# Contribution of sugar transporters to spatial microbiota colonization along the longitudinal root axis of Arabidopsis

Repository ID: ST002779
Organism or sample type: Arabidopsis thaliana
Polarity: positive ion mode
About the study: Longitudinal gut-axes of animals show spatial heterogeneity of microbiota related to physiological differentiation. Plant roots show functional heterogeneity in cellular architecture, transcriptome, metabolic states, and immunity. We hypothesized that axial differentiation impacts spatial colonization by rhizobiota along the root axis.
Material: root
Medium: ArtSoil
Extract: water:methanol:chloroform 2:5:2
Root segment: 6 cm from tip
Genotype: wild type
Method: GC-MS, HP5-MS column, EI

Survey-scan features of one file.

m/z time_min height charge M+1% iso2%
327.020 22.04 8.7e3 - - -
343.012 22.04 7.5e3 - - -
398.996 22.04 4.3e3 1 35 -
339.031 22.04 4.0e3 1 35 -
577.110 22.04 4.0e3 1 58 47
225.040 22.04 3.6e3 - - -
460.943 22.04 3.1e3 1 41 28
433.072 22.04 2.6e3 - - -
327.957 22.05 3.2e3 - - -
299.062 22.05 2.7e3 - - -
328.022 22.06 3.1e3 - - -
133.010 22.07 1.1e4 - - -
191.085 22.07 2.2e4 - - -
319.147 22.07 1.8e4 1 29 17
331.146 22.07 1.6e4 1 37 23
103.054 22.07 1.2e4 1 14 -
189.065 22.07 1.0e4 1 22 -
157.063 22.07 9.2e3 1 17 13
229.101 22.07 8.4e3 - - -
133.042 22.07 7.0e3 - - -
231.087 22.07 6.4e3 - - -
245.106 22.07 6.0e3 - - -
143.049 22.07 5.4e3 - - -
203.085 22.07 4.4e3 - - -
230.105 22.07 3.9e3 - - -
89.039 22.07 3.5e3 - - -
206.093 22.07 3.3e3 - - -
241.100 22.07 3.1e3 - - -
227.120 22.07 2.9e3 - - -
329.019 22.07 2.8e3 - - -
81.031 22.07 2.7e3 - - -
451.200 22.07 2.7e3 - - -
101.037 22.07 2.7e3 - - -
204.093 22.07 2.2e4 - - -
129.067 22.07 2.1e4 - - -
129.033 22.07 1.5e4 - - -
117.033 22.07 1.2e4 1 12 -
205.097 22.07 1.1e4 - - -
131.033 22.07 7.3e3 - - -
155.078 22.07 6.4e3 - - -
305.132 22.07 5.3e3 - - -
105.065 22.07 5.2e3 1 16 -
450.197 22.07 4.8e3 - - -
192.086 22.07 4.4e3 - - -
257.093 22.07 3.9e3 1 26 -
365.153 22.07 3.1e3 - - -
232.088 22.07 3.1e3 - - -
69.029 22.08 3.3e3 - - -
328.011 22.08 2.9e3 - - -
327.016 22.10 8.6e3 - - -
156.002 22.11 2.8e3 - - -
192.992 22.12 3.7e3 - - -
328.018 22.12 3.2e3 - - -
329.024 22.14 2.7e3 - - -
133.010 22.15 6.5e3 - - -
133.041 22.17 3.3e3 - - -
192.989 22.17 3.9e3 - - -
343.025 22.18 3.2e3 - - -
467.449 22.20 5.7e3 1 36 12
343.019 22.20 3.5e3 - - -
218.104 22.20 6.8e3 - - -
217.084 22.21 1.0e4 - - -
327.014 22.23 8.1e3 - - -
346.076 22.23 2.9e3 - - -
343.024 22.23 3.3e3 - - -
255.010 22.24 3.1e3 - - -
156.001 22.25 3.0e3 - - -
218.092 22.26 2.8e3 - - -
266.999 22.26 5.5e3 - - -
327.018 22.27 8.7e3 - - -
192.992 22.30 3.6e3 - - -
326.958 22.31 4.6e3 - - -
218.092 22.32 2.9e3 - - -
236.079 22.32 2.7e3 - - -
219.079 22.33 4.1e3 - - -
179.082 22.33 3.4e3 - - -
197.071 22.33 3.1e3 - - -
544.414 22.33 4.4e3 1 50 -
343.020 22.35 3.3e3 - - -
255.009 22.35 3.3e3 - - -
327.017 22.36 9.1e3 - - -
343.028 22.37 2.9e3 - - -
207.154 22.37 2.8e3 - - -
343.021 22.38 3.4e3 - - -
192.991 22.40 4.0e3 - - -
129.066 22.42 2.7e3 - - -
343.024 22.44 3.4e3 - - -
295.094 22.44 2.7e3 1 31 -
328.020 22.49 3.3e3 - - -
133.013 22.51 7.4e3 - - -
218.095 22.51 3.1e3 - - -
361.156 22.51 7.3e3 1 32 19
228.099 22.51 3.7e3 - - -
129.063 22.52 5.6e3 - - -
169.062 22.52 2.8e3 - - -
133.010 22.54 7.2e3 - - -
192.987 22.54 3.9e3 - - -
133.054 22.54 5.5e3 - - -
119.081 22.54 4.7e3 1 13 -
343.020 22.55 3.7e3 - - -
329.022 22.55 3.0e3 - - -
207.154 22.57 3.0e3 - - -
266.996 22.57 5.2e3 - - -
328.020 22.58 3.1e3 - - -
192.987 22.60 4.5e3 - - -
327.016 22.61 9.2e3 - - -
207.153 22.62 2.7e3 - - -
217.091 22.63 2.0e4 - - -
131.031 22.63 5.1e3 - - -
103.052 22.63 3.8e3 - - -
131.060 22.63 3.6e3 - - -
130.061 22.63 1.7e4 - - -
156.062 22.63 1.0e4 - - -
129.062 22.63 7.7e3 - - -
169.063 22.63 7.0e3 1 20 14
243.114 22.63 5.3e3 - - -
271.108 22.63 5.2e3 1 31 22
189.068 22.63 3.6e3 - - -
128.046 22.63 3.0e3 - - -
361.156 22.63 2.3e4 1 33 18
155.056 22.63 1.6e4 - - -
133.013 22.63 7.8e3 - - -
157.064 22.63 4.2e3 - - -
319.146 22.63 4.0e3 - - -
117.037 22.63 3.4e3 - - -
218.098 22.64 5.4e3 - - -
328.018 22.64 2.9e3 - - -
403.030 22.66 2.8e3 - - -
255.009 22.67 3.4e3 - - -
192.990 22.68 4.2e3 - - -
176.981 22.69 3.1e3 - - -
129.032 22.71 2.8e3 - - -
117.034 22.72 2.8e3 - - -
218.096 22.72 2.8e3 - - -
225.036 22.74 3.4e3 1 27 -
265.011 22.74 6.3e3 - - -
295.092 22.75 9.5e3 - - -
400.976 22.75 5.8e3 - - -
503.090 22.75 1.6e4 1 51 35
415.024 22.75 7.4e3 1 41 -
369.108 22.75 6.3e3 1 37 26
343.012 22.75 5.9e3 - - -
207.153 22.75 3.6e3 - - -
328.022 22.75 3.5e3 - - -
296.093 22.75 3.4e3 - - -
299.060 22.75 2.9e3 - - -
326.958 22.75 7.2e3 - - -
266.997 22.76 9.8e3 - - -
328.015 22.78 2.8e3 - - -
69.068 22.79 5.8e3 - - -
129.066 22.79 5.2e3 - - -
380.333 22.79 3.6e3 1 38 -
329.020 22.79 2.8e3 - - -
81.067 22.79 2.7e3 - - -
329.024 22.80 2.9e3 - - -
327.016 22.82 9.3e3 - - -
192.992 22.84 3.6e3 1 20 -
343.021 22.85 3.8e3 - - -
329.019 22.85 2.7e3 - - -
470.378 22.86 4.0e3 1 45 15
192.988 22.88 3.9e3 - - -
118.995 22.90 3.2e3 - - -
269.034 22.90 2.7e3 1 26 -
255.010 22.91 3.4e3 - - -
329.023 22.91 3.1e3 - - -
297.123 22.92 6.0e3 1 30 -
346.076 22.96 3.0e3 - - -
343.026 22.97 3.3e3 - - -
118.996 22.97 2.8e3 - - -
328.019 22.98 2.9e3 - - -
482.378 22.99 1.8e4 1 39 -
403.026 23.02 2.8e3 - - -
248.981 23.03 4.8e3 - - -
328.021 23.03 3.1e3 - - -
118.995 23.03 3.2e3 - - -
297.124 23.06 2.8e3 - - -
207.151 23.07 2.9e3 - - -
192.990 23.08 4.0e3 - - -
403.030 23.08 2.7e3 - - -
327.018 23.10 9.1e3 - - -
329.021 23.12 2.7e3 1 33 -
343.022 23.13 3.7e3 - - -
346.077 23.14 3.2e3 - - -
328.021 23.15 3.2e3 - - -
71.083 23.15 5.0e3 - - -
123.113 23.15 4.5e3 - - -
367.325 23.16 1.9e4 1 31 -
145.097 23.16 1.4e4 - - -
133.097 23.16 9.9e3 - - -
161.128 23.16 8.3e3 - - -
143.082 23.16 7.7e3 - - -
163.143 23.16 7.1e3 1 17 -
69.068 23.16 6.5e3 - - -
457.373 23.16 6.5e3 1 40 11
130.072 23.16 6.3e3 - - -
83.083 23.16 5.0e3 1 13 -
217.186 23.16 4.8e3 - - -
177.159 23.16 3.5e3 1 18 -
134.103 23.16 3.1e3 - - -
111.113 23.16 3.0e3 - - -
187.142 23.16 2.7e3 - - -
105.067 23.16 1.5e4 - - -
147.107 23.16 1.4e4 - - -
119.082 23.16 1.3e4 - - -
121.097 23.16 1.2e4 - - -
91.052 23.16 1.2e4 - - -
255.203 23.16 1.2e4 1 24 -
107.082 23.16 1.1e4 - - -
342.318 23.16 1.0e4 - - -
93.067 23.16 9.1e3 - - -
109.098 23.16 9.0e3 1 14 -
160.119 23.16 7.6e3 - - -
149.127 23.16 7.1e3 1 15 -
120.089 23.16 5.9e3 - - -
173.127 23.16 5.8e3 - - -
117.066 23.16 5.7e3 - - -
97.098 23.16 4.8e3 1 11 -
146.103 23.16 4.0e3 - - -
189.157 23.16 3.7e3 1 24 -
175.142 23.16 3.6e3 1 23 -
341.307 23.16 3.4e3 - - -
201.157 23.16 3.2e3 - - -
85.098 23.16 3.1e3 - - -
199.142 23.16 3.0e3 - - -
259.235 23.16 3.0e3 - - -
247.234 23.16 3.0e3 - - -
185.126 23.16 2.9e3 - - -
158.103 23.16 2.8e3 - - -
106.072 23.16 2.7e3 - - -
315.294 23.16 2.6e3 1 29 -
95.083 23.16 1.6e4 1 14 -
81.067 23.16 1.3e4 - - -
159.112 23.16 9.1e3 - - -
131.079 23.16 8.6e3 - - -
135.112 23.16 8.4e3 - - -
67.052 23.16 7.2e3 - - -
261.249 23.16 6.6e3 1 25 -
213.158 23.16 6.3e3 - - -
203.173 23.16 4.6e3 1 23 -
157.095 23.16 4.3e3 - - -
148.117 23.16 4.0e3 - - -
132.087 23.16 3.1e3 - - -
259.232 23.16 3.1e3 - - -
215.172 23.16 3.0e3 - - -
171.112 23.16 3.0e3 - - -
162.133 23.16 2.8e3 - - -
122.103 23.16 2.7e3 - - -
155.083 23.17 4.4e3 - - -
343.028 23.18 3.5e3 - - -
217.093 23.19 1.5e4 - - -
361.158 23.19 8.3e3 - - -
133.010 23.19 7.0e3 - - -
133.038 23.19 3.8e3 - - -
258.110 23.19 1.9e4 1 25 7
257.102 23.19 1.3e4 - - -
232.108 23.19 9.6e3 1 23 -
243.097 23.19 5.8e3 1 24 -
131.032 23.19 4.9e3 - - -
169.063 23.19 3.6e3 - - -
362.156 23.19 3.4e3 - - -
271.108 23.19 3.3e3 1 26 -
117.033 23.19 3.3e3 - - -
159.064 23.19 7.0e3 1 18 -
191.084 23.19 4.7e3 - - -
218.098 23.19 4.2e3 - - -
197.072 23.20 3.3e3 1 23 -
192.990 23.22 3.9e3 - - -
255.010 23.23 3.4e3 - - -
221.078 23.25 4.9e3 - - -
343.023 23.25 3.7e3 - - -
118.996 23.32 2.9e3 - - -
218.103 23.33 3.6e3 - - -
192.991 23.34 3.8e3 - - -
156.002 23.34 3.2e3 - - -
403.030 23.34 2.8e3 - - -
345.246 23.35 6.3e3 1 31 -
196.121 23.35 4.2e3 - - -
242.192 23.35 3.5e3 - - -
182.105 23.35 3.1e3 - - -
161.128 23.35 2.2e4 1 17 -
215.173 23.35 2.0e4 1 23 -
282.225 23.35 2.0e4 - - -
354.317 23.35 2.0e4 - - -
157.096 23.35 1.9e4 - - -
199.142 23.35 1.7e4 - - -
372.273 23.35 1.6e4 1 35 10
469.372 23.35 1.6e4 1 42 12
257.217 23.35 1.5e4 1 19 -
254.193 23.35 1.4e4 - - -
211.141 23.35 1.4e4 - - -
120.089 23.35 1.3e4 - - -
123.113 23.35 1.3e4 1 17 -
271.233 23.35 1.3e4 1 30 -
171.111 23.35 1.2e4 - - -
352.299 23.35 1.2e4 - - -
158.103 23.35 1.2e4 - - -
155.083 23.35 1.1e4 - - -
160.118 23.35 1.1e4 - - -
187.142 23.35 1.1e4 - - -
71.083 23.35 1.0e4 1 8 -
344.239 23.35 1.0e4 - - -
201.157 23.35 1.0e4 - - -
146.102 23.35 1.0e4 - - -
241.187 23.35 9.8e3 - - -
239.172 23.35 9.7e3 - - -
267.202 23.35 9.6e3 1 31 -
189.157 23.35 9.1e3 1 18 -
197.126 23.35 8.5e3 - - -
214.162 23.35 8.0e3 - - -
243.203 23.35 7.8e3 1 21 -
353.307 23.35 7.7e3 - - -
137.128 23.35 7.6e3 - - -
144.088 23.35 7.4e3 - - -
212.148 23.35 7.1e3 - - -
94.073 23.35 6.8e3 - - -
163.143 23.35 6.6e3 - - -
309.248 23.35 6.0e3 - - -
172.118 23.35 5.8e3 - - -
115.052 23.35 5.5e3 - - -
342.226 23.35 5.4e3 - - -
61.009 23.35 5.2e3 - - -
273.248 23.35 5.1e3 1 24 -
122.103 23.35 5.0e3 - - -
226.164 23.35 5.0e3 - - -
200.147 23.35 5.0e3 - - -
103.052 23.35 4.5e3 - - -
366.316 23.35 4.5e3 1 31 -
186.133 23.35 4.3e3 - - -
80.055 23.35 4.3e3 - - -
386.288 23.35 4.0e3 1 40 -
365.308 23.35 4.0e3 - - -
371.265 23.35 4.0e3 - - -
198.132 23.35 3.7e3 - - -
181.098 23.35 3.5e3 - - -
141.066 23.35 3.3e3 - - -
331.231 23.35 3.2e3 - - -
188.148 23.35 3.2e3 - - -
291.204 23.35 3.1e3 1 23 -
151.143 23.35 2.9e3 - - -
327.293 23.35 2.8e3 1 37 -
121.097 23.35 2.4e4 - - -
173.127 23.35 2.3e4 - - -
109.098 23.35 2.2e4 - - -
97.098 23.35 2.2e4 1 10 -
117.066 23.35 1.8e4 - - -
77.034 23.35 1.7e4 - - -
343.234 23.35 1.7e4 - - -
135.112 23.35 1.6e4 1 19 -
185.127 23.35 1.5e4 - - -
281.217 23.35 1.2e4 - - -
227.172 23.35 1.1e4 - - -
283.231 23.35 1.1e4 1 24 -
149.127 23.35 1.0e4 1 15 -
228.180 23.35 1.0e4 - - -
169.097 23.35 9.2e3 - - -
132.087 23.35 9.1e3 - - -
229.187 23.35 8.4e3 1 20 -
295.233 23.35 8.0e3 - - -
175.142 23.35 8.0e3 1 22 -
240.179 23.35 7.5e3 - - -
225.157 23.35 6.4e3 - - -
217.187 23.35 6.1e3 1 23 -
139.144 23.35 6.0e3 1 19 -
296.239 23.35 5.9e3 - - -
92.057 23.35 5.9e3 - - -
108.088 23.35 5.8e3 - - -
183.111 23.35 5.8e3 - - -
96.088 23.35 5.5e3 - - -
174.132 23.35 5.1e3 - - -
118.072 23.35 4.8e3 - - -
128.058 23.35 4.4e3 - - -
330.226 23.35 4.3e3 - - -
203.172 23.35 4.2e3 1 24 -
110.104 23.35 4.0e3 - - -
142.073 23.35 3.4e3 - - -
85.098 23.35 3.2e3 - - -
258.220 23.35 3.0e3 - - -
170.102 23.35 3.0e3 - - -
329.218 23.35 3.0e3 - - -
65.037 23.35 2.9e3 - - -
195.111 23.35 2.9e3 - - -
154.072 23.35 2.9e3 - - -
177.158 23.35 2.9e3 - - -
310.254 23.35 2.7e3 - - -
143.082 23.36 2.4e4 - - -
192.988 23.36 4.2e3 - - -
156.087 23.36 4.0e3 - - -
343.025 23.36 3.4e3 - - -
111.113 23.36 3.3e3 - - -
329.021 23.36 2.7e3 - - -
329.023 23.36 3.1e3 - - -
406.070 23.36 2.8e3 - - -
327.017 23.37 9.6e3 - - -
343.026 23.44 3.4e3 - - -
329.024 23.45 2.7e3 1 29 -
403.027 23.46 2.9e3 - - -
269.034 23.48 2.6e3 - - -
218.094 23.52 4.8e3 - - -
322.113 23.52 3.9e3 - - -
329.024 23.52 2.9e3 - - -
